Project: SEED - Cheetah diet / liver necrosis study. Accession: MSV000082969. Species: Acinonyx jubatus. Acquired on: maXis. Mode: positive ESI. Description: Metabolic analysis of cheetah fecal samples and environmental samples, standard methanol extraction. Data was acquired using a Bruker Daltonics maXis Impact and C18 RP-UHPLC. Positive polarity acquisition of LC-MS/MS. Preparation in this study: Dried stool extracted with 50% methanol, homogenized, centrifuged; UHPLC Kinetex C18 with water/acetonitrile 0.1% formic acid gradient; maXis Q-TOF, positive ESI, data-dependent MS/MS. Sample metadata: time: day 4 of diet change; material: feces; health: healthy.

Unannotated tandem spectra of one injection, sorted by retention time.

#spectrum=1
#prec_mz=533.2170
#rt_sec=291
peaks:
142.9384; 100,
160.9488; 4,
413.2665; 28,
417.2400; 14,
418.2446; 4,
435.2476; 8,
533.2108; 9

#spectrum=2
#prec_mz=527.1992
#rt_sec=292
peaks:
137.0592; 4,
147.1148; 4,
154.9315; 6,
175.1470; 4,
179.0714; 7,
335.1463; 5,
349.1520; 4,
393.2122; 56,
394.2149; 16,
411.2236; 100,
412.2262; 19,
413.2330; 7,
429.2320; 62,
430.2349; 13,
447.2404; 30,
448.2376; 4,
465.2524; 10,
491.1757; 15,
492.1754; 8,
509.1886; 24,
510.1907; 5,
524.3392; 9,
525.3265; 5,
527.2009; 73

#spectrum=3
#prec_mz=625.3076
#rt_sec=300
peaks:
477.9906; 5,
540.0063; 13,
622.0289; 100,
623.0314; 29

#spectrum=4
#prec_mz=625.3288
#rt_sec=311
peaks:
477.9918; 5,
540.0066; 12,
622.0284; 100,
623.0317; 27

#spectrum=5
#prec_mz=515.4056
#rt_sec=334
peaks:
413.2356; 7,
429.2320; 30,
430.2367; 12,
431.2489; 6,
447.2431; 47,
448.2470; 9,
449.2589; 11,
465.2525; 100,
466.2538; 21,
467.2618; 7,
493.2520; 6,
495.2602; 4,
515.4022; 9

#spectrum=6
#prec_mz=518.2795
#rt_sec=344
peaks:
395.2276; 17,
396.2323; 6,
413.2361; 59,
414.2419; 17,
431.2468; 100,
432.2519; 25,
433.2536; 5,
449.2587; 88,
450.2599; 20,
467.2683; 49,
468.2723; 13,
477.2537; 9,
495.2619; 17,
496.2653; 8

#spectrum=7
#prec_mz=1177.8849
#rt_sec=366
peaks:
339.2691; 6,
357.2798; 100,
358.2830; 26,
375.2900; 18,
376.2935; 5,
785.5926; 13,
786.5960; 7

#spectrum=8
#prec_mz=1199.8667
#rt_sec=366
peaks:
413.2671; 24,
414.2705; 7,
415.2828; 100,
416.2864; 25,
417.2899; 4,
433.2935; 13,
807.5748; 18,
808.5778; 10

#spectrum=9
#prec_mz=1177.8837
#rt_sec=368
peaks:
339.2701; 7,
355.2652; 12,
357.2799; 100,
358.2826; 24,
359.2870; 5,
373.2737; 13,
374.2773; 7,
375.2892; 15,
783.5786; 4,
784.5814; 5,
785.5901; 7

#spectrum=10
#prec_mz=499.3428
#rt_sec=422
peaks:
397.2429; 34,
398.2343; 5,
415.2518; 82,
416.2540; 8,
433.2630; 66,
434.2658; 17,
435.2750; 5,
451.2744; 100,
452.2822; 24,
499.3432; 32

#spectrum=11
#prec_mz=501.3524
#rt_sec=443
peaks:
247.2025; 6,
499.3775; 5,
501.3546; 100

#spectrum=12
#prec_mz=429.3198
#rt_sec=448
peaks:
165.0891; 9,
309.2788; 5,
311.2956; 100,
312.2971; 22,
429.3216; 44

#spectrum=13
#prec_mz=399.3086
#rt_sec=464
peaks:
283.2650; 7,
311.2959; 100,
312.3029; 18,
399.3089; 89

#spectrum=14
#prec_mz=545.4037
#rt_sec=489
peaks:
184.8876; 4,
545.4042; 100

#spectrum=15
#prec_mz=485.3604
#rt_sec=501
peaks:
184.8871; 6,
485.3586; 100

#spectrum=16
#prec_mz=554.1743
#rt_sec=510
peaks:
73.0485; 13,
167.0553; 7,
199.1328; 14,
200.1398; 7,
207.0351; 5,
223.0642; 90,
224.0662; 28,
225.0428; 41,
226.0455; 9,
227.0208; 11,
266.9975; 30,
267.9995; 10,
281.0546; 31,
282.0562; 7,
285.0124; 45,
286.0122; 11,
287.0144; 6,
298.3570; 4,
299.0624; 59,
300.0626; 14,
301.0601; 9,
302.0586; 6,
303.0172; 5,
309.2780; 5,
311.2974; 33,
355.0686; 89,
356.0720; 31,
357.0656; 16,
371.1017; 10,
372.1125; 7,
373.0863; 5,
550.6307; 46,
551.6338; 100,
552.6349; 39

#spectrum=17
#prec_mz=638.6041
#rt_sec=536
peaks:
153.0053; 6,
283.2632; 100,
284.2688; 18,
311.2966; 50,
312.2972; 9,
636.5923; 5,
638.6066; 30

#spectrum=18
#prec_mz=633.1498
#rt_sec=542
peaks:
73.0469; 3,
147.0681; 1,
149.0462; 1,
207.0359; 1,
208.0343; 1,
223.0637; 7,
224.0663; 2,
225.0556; 4,
227.0444; 2,
266.9985; 2,
268.0019; 2,
268.9949; 2,
281.0495; 2,
282.0524; 2,
283.0504; 2,
283.2605; 2,
285.0082; 2,
286.0103; 1,
287.0093; 3,
299.0631; 4,
300.0694; 3,
301.0610; 4,
309.2821; 1,
342.0266; 1,
343.0147; 2,
355.0693; 6,
356.0705; 5,
357.0673; 11,
358.0668; 3,
359.0668; 2,
360.0312; 1,
361.0266; 3,
362.0251; 1,
373.0966; 2,
431.0828; 2,
633.1492; 100

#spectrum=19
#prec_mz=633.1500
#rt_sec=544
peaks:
167.0552; 2,
223.0628; 5,
224.0678; 2,
225.0616; 2,
281.0567; 2,
282.0502; 3,
283.0569; 4,
283.2665; 5,
285.0131; 3,
286.0069; 3,
287.0075; 6,
299.0637; 5,
300.0626; 3,
301.0552; 3,
309.2795; 2,
311.2861; 3,
342.0195; 2,
355.0738; 6,
356.0725; 4,
357.0675; 12,
358.0751; 4,
359.0587; 2,
361.0199; 2,
371.1029; 2,
372.1027; 2,
431.0929; 2,
633.1505; 100

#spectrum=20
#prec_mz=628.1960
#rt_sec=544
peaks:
147.0665; 6,
153.0026; 6,
167.0563; 7,
207.0286; 8,
208.0305; 5,
223.0651; 57,
224.0672; 21,
225.0441; 28,
227.0405; 5,
266.9988; 25,
281.0518; 18,
285.0086; 37,
286.0091; 16,
287.0109; 11,
299.0637; 54,
300.0583; 14,
301.0576; 6,
341.0144; 9,
342.0207; 9,
343.0183; 7,
355.0702; 100,
356.0713; 40,
357.0700; 22,
359.0294; 19,
360.0324; 5,
361.0290; 9,
371.0999; 34,
372.1009; 6,
373.0986; 8,
429.0831; 12,
430.0871; 5,
445.1313; 5,
625.0407; 11,
625.5925; 6

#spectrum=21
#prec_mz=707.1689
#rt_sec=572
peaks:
149.0448; 1,
223.0644; 3,
224.0636; 1,
225.0519; 1,
267.9999; 1,
268.9999; 1,
281.0503; 1,
282.0503; 1,
283.0425; 1,
285.0073; 2,
287.0084; 1,
297.0826; 1,
298.0849; 1,
299.0630; 3,
300.0613; 2,
301.0617; 2,
341.0180; 2,
342.0187; 1,
343.0177; 1,
355.0707; 5,
356.0738; 4,
357.0711; 7,
358.0681; 2,
359.0310; 2,
360.0276; 1,
361.0285; 4,
371.1000; 2,
372.1065; 1,
373.0962; 2,
429.0878; 1,
430.0859; 1,
431.0848; 1,
432.0880; 1,
447.1198; 1,
448.1244; 1,
707.1693; 100

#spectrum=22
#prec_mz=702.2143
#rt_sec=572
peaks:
73.0475; 7,
149.0466; 8,
167.0552; 6,
223.0640; 34,
224.0634; 5,
225.0458; 12,
266.9999; 10,
281.0509; 18,
282.0537; 4,
285.0101; 22,
286.0107; 4,
297.0834; 9,
299.0623; 33,
300.0601; 9,
301.0588; 5,
341.0196; 20,
342.0190; 6,
355.0695; 100,
356.0705; 32,
357.0682; 15,
359.0282; 30,
360.0295; 10,
361.0265; 7,
371.0992; 20,
372.0985; 7,
373.0936; 8,
429.0884; 17,
430.0889; 11,
431.0850; 4,
445.1163; 6

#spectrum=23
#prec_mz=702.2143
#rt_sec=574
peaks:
73.0477; 9,
147.0658; 6,
149.0454; 14,
184.8902; 8,
223.0650; 54,
224.0677; 10,
225.0566; 10,
226.0607; 5,
267.0001; 7,
268.0087; 6,
281.0503; 18,
283.0294; 6,
284.8241; 6,
285.0104; 28,
285.8086; 5,
286.0092; 9,
297.0833; 5,
298.0823; 6,
299.0624; 56,
300.0644; 12,
301.0611; 7,
341.0214; 13,
342.0244; 5,
355.0703; 100,
356.0717; 39,
357.0342; 6,
357.0678; 22,
359.0274; 38,
360.0336; 12,
361.0263; 8,
371.1010; 34,
372.1011; 14,
373.0891; 10,
429.0889; 16,
430.0915; 13,
445.1215; 12

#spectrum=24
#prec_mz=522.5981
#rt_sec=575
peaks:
298.3487; 7,
522.5997; 100

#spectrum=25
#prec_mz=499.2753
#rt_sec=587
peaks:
284.8136; 7,
497.2727; 4,
497.3425; 5,
497.3799; 10,
499.2749; 100

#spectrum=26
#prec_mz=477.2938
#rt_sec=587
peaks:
91.0556; 7,
147.1185; 8,
253.0424; 100,
254.0462; 11,
271.0536; 4,
309.1051; 42,
310.1097; 8,
327.1090; 4,
365.1690; 25,
366.1753; 5

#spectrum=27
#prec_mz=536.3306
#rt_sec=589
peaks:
253.0414; 14,
254.0433; 4,
256.2632; 4,
281.2920; 23,
282.2801; 100,
283.2818; 18,
299.3060; 9,
309.1068; 27,
318.7926; 8,
336.7967; 5,
355.0707; 5,
365.1675; 42,
408.7910; 4,
471.7945; 6,
499.2750; 22

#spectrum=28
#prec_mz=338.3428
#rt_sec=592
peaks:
81.0713; 100,
95.0856; 86,
102.0930; 87,
107.0850; 43,
109.1027; 90,
121.1014; 46,
135.1173; 99,
137.1308; 43,
156.1375; 45,
184.8862; 60,
186.1890; 41,
280.2651; 44,
296.2961; 72,
338.3451; 73

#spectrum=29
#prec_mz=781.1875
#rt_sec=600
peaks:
73.0486; 2,
167.0558; 1,
223.0648; 6,
224.0638; 2,
225.0573; 3,
266.9991; 2,
268.9983; 1,
281.0542; 3,
282.0558; 1,
283.0492; 2,
285.0101; 3,
286.0116; 3,
287.0075; 3,
299.0650; 3,
300.0642; 4,
301.0615; 3,
341.0193; 4,
342.0192; 1,
355.0720; 15,
356.0710; 12,
357.0677; 13,
358.0689; 4,
359.0286; 6,
360.0291; 3,
361.0267; 4,
371.1006; 3,
372.1031; 3,
373.0989; 5,
374.0990; 1,
429.0910; 3,
430.0898; 2,
431.0852; 2,
432.0888; 1,
447.1175; 2,
587.5530; 1,
781.1864; 100

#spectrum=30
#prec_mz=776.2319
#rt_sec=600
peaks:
73.0481; 6,
147.0672; 6,
149.0449; 8,
167.0542; 5,
223.0643; 34,
224.0650; 9,
225.0467; 11,
239.0963; 5,
266.9969; 6,
281.0530; 19,
285.0125; 19,
286.0125; 8,
297.0835; 7,
299.0630; 42,
300.0611; 11,
301.0587; 8,
341.0179; 18,
342.0183; 5,
355.0707; 100,
356.0706; 31,
357.0672; 23,
359.0280; 34,
360.0301; 14,
361.0296; 9,
371.1011; 38,
372.1016; 12,
373.0959; 9,
415.0385; 7,
429.0892; 27,
430.0872; 11,
431.0841; 7,
445.1187; 12,
503.1089; 4

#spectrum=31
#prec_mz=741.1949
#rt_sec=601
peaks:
73.0484; 12,
147.0658; 16,
149.0457; 42,
150.0452; 7,
167.0554; 28,
207.0357; 5,
221.0857; 20,
225.0438; 21,
226.0409; 5,
239.0966; 28,
267.0014; 8,
281.0513; 51,
282.0517; 12,
283.0502; 6,
285.0100; 7,
299.0627; 100,
300.0611; 25,
301.0596; 12,
326.9639; 4,
341.0169; 25,
342.0148; 10,
343.0179; 5,
344.9789; 17,
345.9768; 5,
355.0701; 18,
356.0693; 9,
357.0723; 8,
359.0298; 50,
360.0324; 15,
361.0280; 7,
415.0379; 38,
416.0352; 11,
417.0394; 7,
429.0927; 13,
430.0889; 6,
503.1087; 6

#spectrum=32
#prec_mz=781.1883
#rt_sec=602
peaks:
149.0473; 4,
223.0644; 9,
225.0617; 3,
281.0489; 4,
285.0126; 4,
287.0096; 3,
299.0606; 5,
300.0632; 4,
301.0594; 4,
341.0229; 5,
342.0246; 3,
343.0114; 3,
355.0694; 15,
356.0735; 13,
357.0692; 14,
358.0723; 5,
360.0270; 7,
361.0252; 4,
372.1054; 5,
373.0999; 7,
418.0374; 3,
430.0921; 4,
431.0804; 3,
445.1203; 3,
505.1049; 3,
587.5483; 5,
781.1869; 100

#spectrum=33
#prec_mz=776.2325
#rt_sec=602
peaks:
149.0446; 15,
167.0552; 7,
207.0344; 5,
223.0653; 39,
224.0725; 5,
225.0479; 11,
226.0397; 6,
239.0943; 6,
266.9949; 16,
267.9941; 7,
281.0500; 11,
284.8153; 5,
285.0093; 20,
287.0116; 9,
297.0830; 10,
298.0852; 5,
299.0608; 42,
300.0656; 15,
301.0667; 7,
303.0228; 6,
341.0188; 19,
355.0691; 100,
356.0721; 44,
357.0690; 19,
358.0745; 6,
359.0311; 25,
360.0304; 15,
361.0247; 11,
371.1022; 41,
372.1097; 11,
373.1061; 8,
429.0894; 32,
430.0842; 6,
445.1183; 6,
446.1257; 8

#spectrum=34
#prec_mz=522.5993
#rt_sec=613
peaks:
190.9036; 14,
522.5976; 100

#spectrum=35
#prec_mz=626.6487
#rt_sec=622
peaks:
190.9025; 10,
290.9354; 4,
394.9724; 5,
456.9909; 4,
476.9975; 6,
541.0084; 15,
542.0106; 9,
622.0301; 6,
623.0330; 100,
624.0330; 62

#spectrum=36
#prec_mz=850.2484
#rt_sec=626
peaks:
73.0487; 7,
149.0428; 4,
223.0632; 23,
281.0502; 11,
285.0096; 10,
297.0824; 9,
299.0636; 25,
300.0617; 7,
341.0204; 14,
342.0170; 5,
343.0223; 4,
355.0708; 100,
356.0710; 30,
357.0688; 16,
358.0701; 5,
359.0300; 29,
360.0287; 7,
371.1017; 36,
372.1020; 14,
373.0979; 12,
429.0903; 25,
430.0869; 7,
431.0889; 6,
445.1225; 12,
446.1199; 4

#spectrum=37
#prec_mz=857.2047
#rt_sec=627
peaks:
356.0707; 4,
357.0663; 6,
358.0686; 5,
855.2073; 100,
857.2031; 67

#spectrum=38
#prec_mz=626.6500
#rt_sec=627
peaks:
190.9014; 6,
285.0062; 5,
351.9615; 7,
355.0677; 11,
393.9651; 4,
413.9777; 4,
478.9951; 7,
540.0056; 6,
541.0063; 17,
542.0152; 8,
559.0140; 6,
560.0186; 4,
622.0293; 7,
623.0309; 100,
624.0323; 81,
625.0367; 15

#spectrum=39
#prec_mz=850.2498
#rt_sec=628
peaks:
73.0478; 6,
149.0455; 6,
167.0571; 6,
221.0866; 5,
223.0640; 27,
224.0658; 5,
225.0440; 5,
266.9977; 7,
281.0525; 11,
285.0116; 15,
297.0820; 9,
299.0625; 26,
300.0634; 7,
301.0614; 5,
341.0199; 13,
342.0181; 4,
355.0707; 100,
356.0714; 33,
357.0687; 21,
359.0285; 32,
360.0303; 10,
361.0280; 9,
371.0999; 33,
372.0999; 16,
373.0954; 6,
415.0359; 8,
429.0892; 24,
430.0896; 9,
431.0865; 5,
445.1218; 10,
446.1204; 4

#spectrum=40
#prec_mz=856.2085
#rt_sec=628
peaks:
149.0437; 5,
169.0557; 3,
190.9016; 7,
223.0669; 6,
224.0660; 3,
225.0605; 6,
226.0567; 4,
227.0383; 4,
267.9990; 3,
281.0525; 4,
283.0475; 3,
287.0087; 6,
297.0809; 3,
299.0636; 15,
300.0614; 5,
301.0652; 6,
341.0219; 6,
355.0699; 29,
356.0725; 20,
357.0680; 31,
358.0706; 9,
359.0248; 5,
359.0668; 3,
360.0259; 5,
361.0271; 5,
372.1003; 7,
373.0882; 8,
374.0808; 3,
417.0336; 3,
429.0968; 3,
430.0880; 4,
431.0877; 6,
432.0866; 4,
433.0866; 4,
445.1147; 4,
856.2100; 100
